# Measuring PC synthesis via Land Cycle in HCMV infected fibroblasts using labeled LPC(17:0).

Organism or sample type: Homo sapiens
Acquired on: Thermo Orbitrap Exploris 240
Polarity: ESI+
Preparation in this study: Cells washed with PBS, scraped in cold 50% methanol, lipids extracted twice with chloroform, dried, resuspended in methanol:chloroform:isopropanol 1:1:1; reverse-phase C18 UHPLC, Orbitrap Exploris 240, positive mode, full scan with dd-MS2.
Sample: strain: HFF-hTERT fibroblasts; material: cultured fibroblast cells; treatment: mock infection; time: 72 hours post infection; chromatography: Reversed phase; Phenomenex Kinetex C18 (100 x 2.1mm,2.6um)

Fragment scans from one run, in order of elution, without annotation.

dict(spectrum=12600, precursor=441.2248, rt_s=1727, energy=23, peak_list=[
    (81.9897, 4),
    (129.0761, 4),
    (136.8769, 4),
    (222.8513, 4),
    (228.9648, 5),
    (388.7819, 4),
    (441.2244, 100)
])

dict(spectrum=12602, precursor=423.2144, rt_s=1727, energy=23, peak_list=[
    (56.9248, 7),
    (85.9349, 8),
    (104.9926, 7),
    (139.0289, 8),
    (140.0806, 8),
    (202.0895, 16),
    (399.0218, 7),
    (423.2133, 100)
])

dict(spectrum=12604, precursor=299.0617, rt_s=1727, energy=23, peak_list=[
    (55.0698, 55),
    (69.9545, 70),
    (181.9564, 60),
    (202.0895, 100),
    (225.1272, 66),
    (264.1481, 84),
    (299.0628, 85)
])

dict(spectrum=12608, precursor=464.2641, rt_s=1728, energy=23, peak_list=[
    (57.0813, 93),
    (62.9552, 93),
    (124.0421, 99),
    (223.7569, 87),
    (445.1108, 100)
])

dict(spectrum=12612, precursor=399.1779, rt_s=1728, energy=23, peak_list=[
    (83.9823, 2),
    (152.0343, 2),
    (158.1568, 2),
    (228.9600, 2),
    (228.9719, 4),
    (261.8857, 2),
    (389.9062, 2),
    (399.1777, 100)
])

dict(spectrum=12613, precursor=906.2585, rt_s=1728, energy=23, peak_list=[
    (160.0384, 42),
    (162.1086, 38),
    (289.0338, 37),
    (355.0703, 100),
    (429.0894, 87),
    (535.9835, 38),
    (589.9918, 44),
    (591.5876, 39),
    (600.9628, 37),
    (651.7669, 37)
])

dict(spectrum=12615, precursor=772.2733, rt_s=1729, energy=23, peak_list=[
    (94.0585, 77),
    (117.8534, 100),
    (146.1537, 74),
    (252.8601, 77),
    (333.7352, 78),
    (461.9050, 89),
    (489.0323, 80),
    (624.3537, 82),
    (688.1754, 89)
])

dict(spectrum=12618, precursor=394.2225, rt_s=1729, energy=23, peak_list=[
    (81.9215, 66),
    (115.9237, 77),
    (120.0768, 83),
    (154.0624, 84),
    (167.1649, 86),
    (228.9687, 100)
])

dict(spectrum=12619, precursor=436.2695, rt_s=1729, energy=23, peak_list=[
    (62.9688, 82),
    (88.0777, 100),
    (103.0107, 88),
    (191.0888, 86),
    (197.0759, 89),
    (403.9678, 92)
])

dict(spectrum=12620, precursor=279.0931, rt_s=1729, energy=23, peak_list=[
    (54.9231, 6),
    (87.9066, 6),
    (110.0481, 6),
    (112.8604, 7),
    (279.0930, 100)
])

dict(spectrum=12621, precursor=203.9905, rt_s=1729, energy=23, peak_list=[
    (180.9339, 19),
    (199.9999, 17),
    (202.0895, 37),
    (203.9906, 100)
])

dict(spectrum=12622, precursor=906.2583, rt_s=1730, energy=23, peak_list=[
    (97.9235, 54),
    (161.0893, 51),
    (202.0894, 100),
    (288.8184, 46),
    (391.1345, 52),
    (431.2556, 55),
    (520.2516, 53),
    (547.3309, 68),
    (782.0372, 53)
])

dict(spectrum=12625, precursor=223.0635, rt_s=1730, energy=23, peak_list=[
    (160.1990, 23),
    (202.0895, 49),
    (223.0638, 100)
])

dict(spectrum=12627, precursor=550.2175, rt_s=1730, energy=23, peak_list=[
    (136.8551, 84),
    (141.0583, 74),
    (154.1381, 77),
    (174.9228, 87),
    (182.8315, 80),
    (186.0927, 100),
    (258.9519, 82),
    (333.4068, 97)
])

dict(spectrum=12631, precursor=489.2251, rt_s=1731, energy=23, peak_list=[
    (54.0846, 6),
    (67.0248, 7),
    (88.9784, 7),
    (113.8974, 6),
    (182.7831, 6),
    (202.0895, 13),
    (230.9928, 7),
    (365.7510, 6),
    (478.7885, 6),
    (489.2253, 100)
])

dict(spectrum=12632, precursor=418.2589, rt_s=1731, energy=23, peak_list=[
    (57.6083, 94),
    (92.3707, 94),
    (98.6071, 83),
    (119.7072, 82),
    (134.7779, 86),
    (148.4713, 83),
    (173.3914, 85),
    (250.8103, 89),
    (290.0310, 96),
    (327.6134, 100)
])

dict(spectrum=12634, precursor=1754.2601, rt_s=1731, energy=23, peak_list=[
    (164.3348, 94),
    (204.3561, 91),
    (221.9592, 88),
    (306.8730, 95),
    (312.4214, 93),
    (328.6239, 100)
])

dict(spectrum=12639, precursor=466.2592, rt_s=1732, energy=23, peak_list=[
    (130.9445, 46),
    (139.0159, 43),
    (202.0895, 97),
    (228.9720, 100),
    (280.3249, 49),
    (334.8920, 45),
    (463.8411, 44)
])

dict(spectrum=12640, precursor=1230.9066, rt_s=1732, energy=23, peak_list=[
    (202.0893, 100),
    (208.7634, 61),
    (245.1385, 54),
    (424.8980, 52),
    (464.9796, 58),
    (505.0838, 53),
    (538.1245, 63),
    (612.3536, 53),
    (928.7425, 65),
    (1141.2406, 66)
])

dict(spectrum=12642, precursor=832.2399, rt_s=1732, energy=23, peak_list=[
    (88.9782, 12),
    (202.0895, 14),
    (221.0840, 12),
    (239.0953, 17),
    (281.0508, 11),
    (299.0624, 27),
    (355.0701, 100),
    (415.0369, 15),
    (429.0887, 11),
    (769.8611, 9)
])

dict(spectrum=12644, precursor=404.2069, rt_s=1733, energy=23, peak_list=[
    (71.0189, 100),
    (125.8786, 80),
    (231.2278, 83),
    (237.8975, 93)
])

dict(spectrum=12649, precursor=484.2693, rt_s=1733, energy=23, peak_list=[
    (101.0641, 15),
    (102.9917, 13),
    (202.0778, 100),
    (258.0729, 14),
    (300.6821, 15),
    (484.2751, 27)
])

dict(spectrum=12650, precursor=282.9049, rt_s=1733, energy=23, peak_list=[
    (53.9936, 20),
    (95.0077, 19),
    (107.0970, 23),
    (113.9230, 16),
    (120.9950, 20),
    (202.0779, 100),
    (203.0831, 19),
    (227.1100, 17)
])

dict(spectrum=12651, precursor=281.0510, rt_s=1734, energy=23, peak_list=[
    (62.0174, 18),
    (130.8536, 18),
    (162.1076, 20),
    (162.1163, 17),
    (169.0555, 17),
    (202.0777, 100),
    (226.2165, 18),
    (228.9660, 19),
    (266.9009, 19),
    (281.0512, 58)
])

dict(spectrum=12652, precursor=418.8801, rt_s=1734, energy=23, peak_list=[
    (120.9281, 16),
    (136.1358, 16),
    (150.8788, 16),
    (202.0777, 100),
    (254.0492, 14)
])

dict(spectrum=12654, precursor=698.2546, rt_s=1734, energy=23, peak_list=[
    (131.0409, 17),
    (156.8056, 16),
    (202.0780, 100),
    (202.0879, 17),
    (239.0951, 24),
    (295.1051, 18),
    (369.1192, 22),
    (652.9396, 20)
])

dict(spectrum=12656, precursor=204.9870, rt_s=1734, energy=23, peak_list=[
    (71.0921, 8),
    (88.9783, 19),
    (107.0417, 8),
    (202.0775, 48),
    (204.9868, 100)
])

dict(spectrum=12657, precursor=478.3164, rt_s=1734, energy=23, peak_list=[
    (75.9138, 18),
    (89.9979, 19),
    (202.0777, 100),
    (228.9654, 19),
    (253.9736, 18),
    (410.8809, 21)
])

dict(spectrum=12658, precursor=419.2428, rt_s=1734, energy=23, peak_list=[
    (117.0156, 14),
    (162.1372, 17),
    (201.0538, 15),
    (202.0781, 100),
    (203.0840, 17),
    (227.8719, 16),
    (331.2576, 15)
])

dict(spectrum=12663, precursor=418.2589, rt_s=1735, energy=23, peak_list=[
    (74.0108, 18),
    (88.9107, 16),
    (105.9610, 17),
    (202.0775, 100),
    (228.9580, 37),
    (228.9727, 38),
    (229.1952, 19),
    (266.1587, 16),
    (307.8564, 19),
    (350.8933, 19)
])

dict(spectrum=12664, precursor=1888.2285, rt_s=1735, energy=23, peak_list=[
    (158.5418, 22),
    (202.0780, 100),
    (383.3752, 20),
    (491.7016, 20),
    (518.2356, 20),
    (661.6180, 21),
    (748.9875, 22),
    (1030.3975, 23),
    (1505.4498, 22),
    (1510.4728, 24)
])

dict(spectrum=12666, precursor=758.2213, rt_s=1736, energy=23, peak_list=[
    (221.0848, 21),
    (225.0429, 14),
    (239.0954, 16),
    (281.0506, 37),
    (299.0613, 100),
    (355.0704, 55),
    (359.0284, 38),
    (415.0357, 47),
    (429.0885, 68),
    (503.1071, 48)
])

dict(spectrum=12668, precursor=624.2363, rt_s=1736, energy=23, peak_list=[
    (139.8942, 52),
    (194.2326, 52),
    (202.0894, 100),
    (276.8724, 40),
    (284.9659, 46),
    (287.6856, 47),
    (596.8420, 47)
])

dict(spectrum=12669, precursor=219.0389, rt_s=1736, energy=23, peak_list=[
    (48.9512, 19),
    (89.0485, 23),
    (119.0797, 22),
    (202.0894, 40),
    (219.0390, 100)
])

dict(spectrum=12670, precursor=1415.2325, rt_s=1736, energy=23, peak_list=[
    (415.6501, 90),
    (439.8213, 100),
    (586.1415, 82),
    (611.4893, 97),
    (990.0720, 97)
])

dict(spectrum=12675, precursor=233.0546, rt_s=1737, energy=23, peak_list=[
    (64.0588, 17),
    (81.1052, 15),
    (87.8870, 12),
    (155.8840, 13),
    (212.7771, 12),
    (219.0562, 12),
    (228.9675, 46),
    (233.0544, 100)
])

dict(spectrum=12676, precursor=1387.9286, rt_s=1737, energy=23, peak_list=[
    (197.9498, 48),
    (202.0660, 100),
    (202.0893, 84),
    (352.9816, 45),
    (374.1747, 48),
    (681.2971, 56),
    (862.9565, 55),
    (912.8182, 57),
    (988.5624, 52),
    (1065.5914, 57)
])

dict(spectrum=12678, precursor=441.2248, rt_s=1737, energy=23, peak_list=[
    (141.0673, 3),
    (222.9761, 4),
    (289.0918, 3),
    (438.9059, 3),
    (441.2242, 100)
])

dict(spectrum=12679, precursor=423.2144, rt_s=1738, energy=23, peak_list=[
    (61.0045, 7),
    (70.0043, 7),
    (173.9055, 8),
    (202.0894, 15),
    (207.2637, 8),
    (423.2140, 100)
])

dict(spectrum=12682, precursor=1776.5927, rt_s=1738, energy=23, peak_list=[
    (163.7028, 54),
    (202.0895, 100),
    (206.3842, 52),
    (225.9849, 58),
    (518.6854, 60),
    (534.2511, 53),
    (808.2406, 69),
    (938.1678, 77),
    (942.1375, 54),
    (1605.1125, 66)
])

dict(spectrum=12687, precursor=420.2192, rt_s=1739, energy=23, peak_list=[
    (55.9703, 85),
    (57.0376, 80),
    (113.9060, 79),
    (189.0392, 100)
])

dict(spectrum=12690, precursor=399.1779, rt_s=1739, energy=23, peak_list=[
    (202.0660, 4),
    (362.6729, 2),
    (363.8855, 2),
    (371.0413, 2),
    (399.1777, 100)
])

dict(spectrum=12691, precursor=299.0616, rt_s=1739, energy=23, peak_list=[
    (50.0157, 49),
    (60.9585, 54),
    (62.9644, 57),
    (75.9188, 59),
    (225.1268, 100),
    (228.9686, 72),
    (279.2898, 56)
])

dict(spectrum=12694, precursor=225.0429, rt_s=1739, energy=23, peak_list=[
    (102.9518, 33),
    (202.0896, 49),
    (225.0432, 100)
])

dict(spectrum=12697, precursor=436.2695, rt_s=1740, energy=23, peak_list=[
    (98.0045, 100),
    (98.0085, 81),
    (265.0371, 84),
    (423.8632, 90)
])

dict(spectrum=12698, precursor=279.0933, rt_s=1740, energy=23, peak_list=[
    (88.0200, 5),
    (143.9470, 5),
    (164.8319, 6),
    (279.0930, 100)
])

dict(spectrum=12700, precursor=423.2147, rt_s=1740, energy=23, peak_list=[
    (50.5929, 99),
    (59.9383, 96),
    (98.7673, 84),
    (104.6462, 88),
    (116.4840, 93),
    (139.6996, 95),
    (150.9453, 99),
    (151.7527, 97),
    (190.5541, 93),
    (239.4641, 100)
])

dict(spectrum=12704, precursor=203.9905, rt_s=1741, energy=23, peak_list=[
    (51.9575, 12),
    (97.0117, 16),
    (106.8486, 12),
    (203.9908, 100)
])

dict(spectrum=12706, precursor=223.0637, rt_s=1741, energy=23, peak_list=[
    (110.0637, 14),
    (202.0660, 30),
    (202.0894, 30),
    (223.0633, 100)
])

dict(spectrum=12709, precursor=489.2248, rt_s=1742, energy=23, peak_list=[
    (71.0475, 7),
    (82.9250, 6),
    (82.9526, 7),
    (128.1611, 7),
    (228.9697, 7),
    (239.2748, 7),
    (256.2009, 8),
    (489.2254, 100)
])

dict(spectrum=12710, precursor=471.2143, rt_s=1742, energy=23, peak_list=[
    (97.9094, 25),
    (127.8844, 27),
    (176.0045, 25),
    (228.9652, 31),
    (353.2996, 28),
    (362.9583, 26),
    (471.2141, 100)
])

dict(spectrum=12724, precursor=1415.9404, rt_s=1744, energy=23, peak_list=[
    (199.0228, 100),
    (445.3915, 96),
    (599.1269, 97),
    (726.9752, 97)
])

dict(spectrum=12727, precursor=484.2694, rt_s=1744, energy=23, peak_list=[
    (55.9495, 30),
    (112.8610, 33),
    (148.0223, 32),
    (205.9506, 38),
    (253.2181, 33),
    (276.0609, 35),
    (305.2395, 32),
    (329.7820, 29),
    (484.2758, 100)
])

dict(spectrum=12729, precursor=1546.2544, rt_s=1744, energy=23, peak_list=[
    (300.4559, 94),
    (314.3850, 100),
    (354.6953, 87),
    (376.2184, 97),
    (467.0341, 89),
    (527.5592, 91),
    (939.4365, 88),
    (946.4409, 88),
    (1042.1304, 97)
])

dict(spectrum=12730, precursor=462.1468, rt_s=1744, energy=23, peak_list=[
    (57.9809, 93),
    (59.9570, 77),
    (76.9827, 82),
    (258.7814, 86),
    (268.1352, 72),
    (306.2003, 100)
])

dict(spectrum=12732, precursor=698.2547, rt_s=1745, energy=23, peak_list=[
    (87.1215, 100),
    (99.8802, 89),
    (130.9299, 92),
    (205.7792, 93),
    (213.1088, 89)
])

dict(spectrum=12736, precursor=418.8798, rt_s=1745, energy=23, peak_list=[
    (52.4862, 100),
    (88.9782, 98),
    (92.6275, 97),
    (96.6634, 94),
    (98.0468, 93),
    (149.8259, 97),
    (305.5102, 99)
])

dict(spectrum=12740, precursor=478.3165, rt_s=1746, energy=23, peak_list=[
    (76.9767, 100),
    (81.9771, 82),
    (112.9496, 90),
    (188.8485, 95),
    (228.9677, 93)
])

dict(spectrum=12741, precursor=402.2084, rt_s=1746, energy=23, peak_list=[
    (132.0277, 90),
    (146.9663, 95),
    (233.8780, 95),
    (260.3203, 97),
    (287.1059, 100)
])

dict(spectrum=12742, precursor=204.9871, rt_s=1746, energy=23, peak_list=[
    (80.9623, 10),
    (88.9782, 15),
    (103.9001, 11),
    (204.9871, 100)
])

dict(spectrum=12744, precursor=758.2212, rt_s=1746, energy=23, peak_list=[
    (149.0450, 15),
    (221.0844, 14),
    (225.0434, 12),
    (281.0509, 42),
    (299.0615, 100),
    (355.0699, 48),
    (359.0284, 38),
    (415.0374, 48),
    (429.0887, 60),
    (503.1070, 60)
])

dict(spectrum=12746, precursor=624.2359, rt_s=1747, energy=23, peak_list=[
    (81.2344, 94),
    (102.8401, 87),
    (164.6301, 91),
    (171.1013, 88),
    (188.3705, 83),
    (201.9025, 93),
    (244.4192, 93),
    (352.3877, 100)
])

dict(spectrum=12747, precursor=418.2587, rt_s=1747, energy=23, peak_list=[
    (79.9888, 43),
    (156.0645, 45),
    (202.0894, 100),
    (215.1253, 45),
    (277.1600, 50)
])

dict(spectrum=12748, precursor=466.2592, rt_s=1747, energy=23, peak_list=[
    (58.9345, 44),
    (89.8713, 51),
    (102.1064, 57),
    (122.1238, 48),
    (160.9059, 50),
    (202.0894, 100),
    (438.9028, 56)
])

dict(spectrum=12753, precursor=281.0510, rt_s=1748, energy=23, peak_list=[
    (88.9780, 36),
    (127.8750, 29),
    (179.1152, 31),
    (281.0515, 100)
])

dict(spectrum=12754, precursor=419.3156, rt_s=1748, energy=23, peak_list=[
    (58.3433, 91),
    (61.5702, 94),
    (68.1013, 84),
    (92.8093, 98),
    (94.4056, 99),
    (108.8517, 89),
    (133.7710, 99),
    (177.4817, 100),
    (294.4743, 100),
    (296.7653, 90)
])

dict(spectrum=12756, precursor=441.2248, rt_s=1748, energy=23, peak_list=[
    (67.0824, 3),
    (85.9269, 3),
    (89.0949, 4),
    (92.8864, 4),
    (170.8647, 4),
    (260.9879, 3),
    (333.7929, 4),
    (364.2405, 4),
    (441.2244, 100)
])

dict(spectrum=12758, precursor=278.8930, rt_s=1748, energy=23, peak_list=[
    (67.0516, 49),
    (73.0712, 42),
    (73.9262, 45),
    (112.0946, 49),
    (202.0895, 100),
    (218.0824, 46),
    (228.9655, 70)
])

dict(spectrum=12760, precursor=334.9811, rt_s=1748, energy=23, peak_list=[
    (99.0094, 21),
    (152.9373, 21),
    (202.0777, 100),
    (257.3054, 18),
    (273.9574, 21),
    (312.7923, 17)
])

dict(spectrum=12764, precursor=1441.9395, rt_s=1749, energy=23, peak_list=[
    (182.0537, 24),
    (202.0774, 100),
    (219.1202, 18),
    (253.7366, 18),
    (269.2652, 21),
    (274.8295, 19),
    (577.8407, 18),
    (807.4271, 18),
    (1325.7994, 24)
])

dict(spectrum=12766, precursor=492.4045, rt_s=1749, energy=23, peak_list=[
    (57.9210, 19),
    (59.9534, 17),
    (75.0585, 19),
    (202.0780, 100),
    (327.3617, 18),
    (365.9714, 20),
    (432.6751, 19)
])

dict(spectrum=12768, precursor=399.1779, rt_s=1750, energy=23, peak_list=[
    (72.0423, 2),
    (202.0781, 10),
    (203.0814, 3),
    (311.7783, 2),
    (399.1776, 100)
])

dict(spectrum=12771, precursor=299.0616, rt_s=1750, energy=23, peak_list=[
    (52.0483, 20),
    (126.8431, 19),
    (202.0776, 100),
    (203.0840, 20),
    (225.1276, 31),
    (228.9634, 22)
])

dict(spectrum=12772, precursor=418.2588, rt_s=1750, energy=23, peak_list=[
    (177.0889, 15),
    (202.0780, 100),
    (242.9508, 17),
    (303.0310, 18),
    (329.8138, 15),
    (332.9208, 16)
])

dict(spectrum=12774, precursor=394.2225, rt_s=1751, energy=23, peak_list=[
    (113.0289, 20),
    (143.0238, 21),
    (202.0779, 100),
    (203.9372, 23),
    (228.9650, 26),
    (311.3597, 19),
    (349.0531, 19),
    (385.8289, 20)
])

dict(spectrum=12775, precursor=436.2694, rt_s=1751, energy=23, peak_list=[
    (68.0599, 16),
    (164.0508, 18),
    (202.0777, 100),
    (278.0989, 19)
])

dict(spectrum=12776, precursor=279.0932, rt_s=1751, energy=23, peak_list=[
    (83.0501, 6),
    (86.1033, 6),
    (110.9332, 7),
    (150.8445, 7),
    (169.1863, 6),
    (202.0774, 39),
    (228.9577, 6),
    (279.0934, 100)
])

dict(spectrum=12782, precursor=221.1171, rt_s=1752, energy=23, peak_list=[
    (90.9768, 18),
    (100.9414, 6),
    (165.0546, 4),
    (221.1172, 100)
])

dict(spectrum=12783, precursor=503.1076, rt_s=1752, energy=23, peak_list=[
    (111.9577, 34),
    (132.9921, 29),
    (167.0559, 36),
    (281.0510, 39),
    (294.7423, 29),
    (299.0619, 100),
    (415.0374, 71),
    (456.2912, 28)
])

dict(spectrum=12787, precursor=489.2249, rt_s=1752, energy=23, peak_list=[
    (79.9432, 5),
    (96.0625, 6),
    (123.1115, 5),
    (209.7994, 5),
    (228.9610, 8),
    (228.9736, 8),
    (233.1142, 5),
    (397.4741, 6),
    (400.9823, 6),
    (489.2254, 100)
])

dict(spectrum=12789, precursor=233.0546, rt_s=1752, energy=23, peak_list=[
    (88.9781, 13),
    (102.9024, 14),
    (127.0382, 12),
    (191.9512, 12),
    (197.1277, 12),
    (228.9640, 55),
    (233.0540, 100)
])

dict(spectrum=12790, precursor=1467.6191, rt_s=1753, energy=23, peak_list=[
    (178.2292, 83),
    (353.1848, 76),
    (531.3179, 87),
    (795.6130, 83),
    (1311.6908, 82),
    (1421.1890, 100)
])

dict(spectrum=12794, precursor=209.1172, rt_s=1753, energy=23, peak_list=[
    (135.0804, 62),
    (209.1173, 100)
])

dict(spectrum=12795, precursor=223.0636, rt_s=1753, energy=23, peak_list=[
    (112.0583, 20),
    (116.0441, 19),
    (223.0632, 100)
])

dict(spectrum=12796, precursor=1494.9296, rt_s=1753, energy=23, peak_list=[
    (173.8528, 79),
    (242.1355, 88),
    (277.1602, 87),
    (323.8920, 98),
    (948.2494, 100),
    (1070.7872, 99)
])

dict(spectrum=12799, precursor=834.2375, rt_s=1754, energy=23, peak_list=[
    (99.0997, 31),
    (99.9826, 31),
    (228.9688, 39),
    (283.0206, 34),
    (292.0547, 32),
    (299.0616, 43),
    (355.0717, 92),
    (356.0710, 64),
    (357.0683, 100),
    (431.0892, 36)
])

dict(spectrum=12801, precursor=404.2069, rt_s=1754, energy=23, peak_list=[
    (57.9902, 54),
    (84.1040, 49),
    (202.0895, 100),
    (369.4210, 60)
])

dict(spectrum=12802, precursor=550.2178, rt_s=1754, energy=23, peak_list=[
    (59.9208, 60),
    (88.9187, 52),
    (102.9524, 52),
    (202.0894, 100),
    (539.2294, 50)
])

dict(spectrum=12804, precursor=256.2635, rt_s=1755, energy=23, peak_list=[
    (80.9351, 1),
    (256.2633, 100)
])

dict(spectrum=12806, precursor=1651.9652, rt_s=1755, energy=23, peak_list=[
    (155.6533, 73),
    (170.8835, 71),
    (184.4768, 72),
    (190.5178, 100),
    (401.1034, 92),
    (465.6120, 84),
    (641.3730, 88),
    (648.1398, 83),
    (1055.5189, 87),
    (1323.8082, 85)
])

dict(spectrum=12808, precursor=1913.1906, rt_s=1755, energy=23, peak_list=[
    (153.7985, 85),
    (168.0425, 96),
    (178.5453, 84),
    (249.1613, 94),
    (414.8958, 100),
    (485.0823, 94),
    (1899.0422, 98)
])

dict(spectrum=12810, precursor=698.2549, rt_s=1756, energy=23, peak_list=[
    (95.0738, 75),
    (127.1040, 100),
    (203.7840, 90),
    (239.0958, 100),
    (330.8808, 83),
    (435.3058, 75),
    (483.6686, 80),
    (525.0955, 80),
    (589.5341, 88),
    (619.7999, 83)
])

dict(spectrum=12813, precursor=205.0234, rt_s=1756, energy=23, peak_list=[
    (88.9782, 18),
    (202.0894, 14),
    (202.2127, 9),
    (205.0231, 100)
])

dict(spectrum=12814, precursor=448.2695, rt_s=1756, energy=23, peak_list=[
    (68.0919, 83),
    (68.2552, 85),
    (103.9561, 87),
    (156.6548, 85),
    (158.8923, 91),
    (180.7611, 100)
])

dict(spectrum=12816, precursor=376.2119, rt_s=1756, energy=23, peak_list=[
    (79.0820, 100),
    (88.9781, 98),
    (101.4732, 87),
    (115.2151, 87),
    (131.6225, 86),
    (139.5985, 88),
    (167.3604, 84),
    (175.6249, 87),
    (261.7159, 86)
])

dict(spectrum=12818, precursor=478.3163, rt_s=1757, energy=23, peak_list=[
    (58.0201, 100),
    (71.9554, 86),
    (80.8788, 88),
    (82.1106, 87),
    (194.0782, 83),
    (372.0504, 100)
])

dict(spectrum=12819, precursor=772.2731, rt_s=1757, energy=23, peak_list=[
    (228.9627, 100),
    (369.1238, 29),
    (475.0434, 20),
    (481.4803, 23),
    (525.2846, 24),
    (618.6528, 21),
    (626.2754, 23)
])

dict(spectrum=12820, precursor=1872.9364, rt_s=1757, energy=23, peak_list=[
    (184.4840, 53),
    (187.1399, 55),
    (202.0894, 100),
    (251.3308, 51),
    (271.0094, 55),
    (359.2158, 63),
    (373.9802, 50),
    (435.4254, 53),
    (778.9180, 50),
    (1285.4280, 55)
])

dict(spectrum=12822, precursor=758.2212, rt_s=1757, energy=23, peak_list=[
    (221.0848, 13),
    (239.0953, 18),
    (281.0506, 31),
    (299.0615, 100),
    (341.0186, 13),
    (355.0694, 36),
    (359.0281, 32),
    (415.0368, 28),
    (429.0883, 66),
    (503.1064, 51)
])

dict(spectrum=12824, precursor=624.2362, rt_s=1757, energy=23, peak_list=[
    (181.9831, 79),
    (244.8740, 100),
    (319.1075, 79),
    (353.3474, 87),
    (377.7865, 94),
    (544.3771, 87)
])

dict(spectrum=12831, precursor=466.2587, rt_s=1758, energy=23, peak_list=[
    (58.0569, 84),
    (87.8735, 79),
    (105.9218, 88),
    (128.8295, 87),
    (228.9635, 99),
    (231.9728, 100)
])

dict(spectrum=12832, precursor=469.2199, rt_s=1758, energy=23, peak_list=[
    (57.1576, 29),
    (79.8674, 32),
    (81.4467, 32),
    (103.2480, 29),
    (125.5029, 29),
    (153.2065, 31),
    (166.5682, 28),
    (374.4928, 29),
    (408.4294, 29),
    (469.2195, 100)
])

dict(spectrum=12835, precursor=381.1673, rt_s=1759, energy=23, peak_list=[
    (88.9782, 5),
    (95.8714, 6),
    (137.9739, 6),
    (179.8681, 6),
    (315.8541, 6),
    (381.1673, 100)
])

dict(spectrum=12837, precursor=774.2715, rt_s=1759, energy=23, peak_list=[
    (88.0638, 45),
    (173.1982, 47),
    (202.0893, 100),
    (288.8923, 53),
    (313.2883, 49),
    (357.2111, 49),
    (428.4629, 50),
    (629.0912, 52)
])

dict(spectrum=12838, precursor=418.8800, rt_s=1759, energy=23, peak_list=[
    (119.0860, 90),
    (158.9853, 99),
    (210.0076, 100),
    (405.1678, 99)
])

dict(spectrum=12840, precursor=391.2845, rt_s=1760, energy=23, peak_list=[
    (67.0641, 93),
    (76.0409, 83),
    (100.8508, 85),
    (101.0582, 94),
    (167.0997, 100),
    (242.9411, 80),
    (376.3878, 84)
])

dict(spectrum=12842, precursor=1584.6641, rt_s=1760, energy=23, peak_list=[
    (154.0706, 22),
    (202.0893, 36),
    (228.9660, 100),
    (287.7883, 23),
    (475.3590, 23),
    (573.5382, 22),
    (653.8885, 24),
    (661.0289, 22),
    (1367.5049, 24),
    (1572.3214, 25)
])

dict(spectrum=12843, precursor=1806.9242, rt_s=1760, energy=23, peak_list=[
    (482.7934, 80),
    (549.3068, 75),
    (661.8045, 71),
    (691.6487, 69),
    (706.6111, 81),
    (714.7523, 75),
    (1051.1666, 100),
    (1117.1886, 75)
])

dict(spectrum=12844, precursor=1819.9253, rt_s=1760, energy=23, peak_list=[
    (167.2192, 83),
    (187.8821, 83),
    (218.8846, 80),
    (675.9014, 91),
    (1733.6653, 100)
])

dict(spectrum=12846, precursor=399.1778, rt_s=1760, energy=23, peak_list=[
    (61.9547, 2),
    (172.9044, 2),
    (283.9752, 2),
    (399.1777, 100)
])

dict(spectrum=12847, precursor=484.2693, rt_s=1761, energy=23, peak_list=[
    (127.1069, 33),
    (135.8502, 34),
    (314.9221, 35),
    (484.2751, 100)
])

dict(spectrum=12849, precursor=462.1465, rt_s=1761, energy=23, peak_list=[
    (58.9770, 68),
    (68.8788, 60),
    (75.8756, 59),
    (84.8774, 67),
    (105.0779, 58),
    (121.0479, 62),
    (128.9807, 69),
    (228.9650, 100),
    (344.6602, 66)
])

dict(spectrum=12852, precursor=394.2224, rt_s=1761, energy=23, peak_list=[
    (53.9647, 89),
    (67.9830, 88),
    (278.7384, 94),
    (351.2278, 100)
])

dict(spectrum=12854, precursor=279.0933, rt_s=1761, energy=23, peak_list=[
    (65.0646, 5),
    (92.9823, 6),
    (185.0085, 6),
    (200.1817, 6),
    (202.0894, 9),
    (279.0932, 100)
])

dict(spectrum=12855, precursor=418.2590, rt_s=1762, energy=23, peak_list=[
    (59.3974, 79),
    (65.4396, 91),
    (68.6238, 94),
    (74.2627, 95),
    (90.2036, 84),
    (103.8695, 87),
    (260.0373, 92),
    (352.3412, 100)
])

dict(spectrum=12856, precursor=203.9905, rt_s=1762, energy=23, peak_list=[
    (88.9781, 18),
    (130.0519, 19),
    (203.9904, 100)
])

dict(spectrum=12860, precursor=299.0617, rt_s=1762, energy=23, peak_list=[
    (122.8581, 58),
    (173.1806, 62),
    (194.8706, 63),
    (225.1276, 84),
    (299.0605, 100)
])

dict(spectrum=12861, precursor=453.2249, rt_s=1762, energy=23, peak_list=[
    (116.1114, 19),
    (146.9540, 22),
    (149.0786, 24),
    (189.0312, 24),
    (202.0895, 38),
    (210.8522, 21),
    (394.1935, 21),
    (396.7859, 25),
    (453.2238, 100)
])
